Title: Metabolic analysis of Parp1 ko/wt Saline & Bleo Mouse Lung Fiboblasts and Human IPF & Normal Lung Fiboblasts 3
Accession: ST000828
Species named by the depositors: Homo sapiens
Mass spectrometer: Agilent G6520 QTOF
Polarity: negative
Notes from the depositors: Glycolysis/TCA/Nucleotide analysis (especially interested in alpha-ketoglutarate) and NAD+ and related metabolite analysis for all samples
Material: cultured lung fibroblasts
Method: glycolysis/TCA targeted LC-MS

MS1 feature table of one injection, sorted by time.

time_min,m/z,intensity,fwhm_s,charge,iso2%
11.22,136.891,8.6e2,13,-,-
11.22,1080.005,7.1e2,53,-,-
11.24,423.095,5.8e2,8,-,-
11.25,187.096,4.9e2,9,-,-
11.29,387.020,6.2e2,21,-,-
11.29,279.232,4.9e2,14,-,-
11.29,262.063,4.9e2,12,-,-
11.29,365.029,4.8e2,11,-,-
11.30,276.048,6.6e2,8,-,-
11.30,437.097,4.6e2,14,-,-
11.32,316.062,5.8e2,40,-,-
11.34,339.031,5.7e2,11,-,-
11.35,299.004,9.1e2,37,-,-
11.35,417.066,6.3e2,8,-,-
11.35,269.241,6.0e2,6,-,-
11.35,897.018,5.7e2,27,-,-
11.35,357.931,5.2e2,8,-,-
11.39,208.067,7.3e2,12,-,-
11.39,288.910,4.8e2,25,-,-
11.39,347.083,4.7e2,13,-,-
11.40,293.178,5.4e2,22,-,-
11.42,345.088,8.1e2,37,-,-
11.42,417.074,6.4e2,21,-,-
11.44,113.021,5.6e2,25,-,-
11.49,271.156,5.3e2,18,-,-
11.49,218.004,4.6e2,9,-,-
11.50,130.087,7.2e2,35,-,-
11.50,195.810,5.8e2,32,-,-
11.50,909.052,5.0e2,58,-,-
11.50,314.911,4.6e2,9,-,-
11.52,325.017,7.8e2,14,-,-
11.52,197.807,7.3e2,78,-,-
11.52,195.035,6.3e2,7,-,-
11.52,176.985,5.7e2,16,-,-
11.52,221.026,4.9e2,7,-,-
11.52,994.025,4.9e2,7,-,-
11.52,989.029,4.6e2,10,-,-
11.54,332.914,7.4e2,37,-,-
11.54,435.082,5.9e2,61,-,-
11.55,177.039,5.2e2,10,-,-
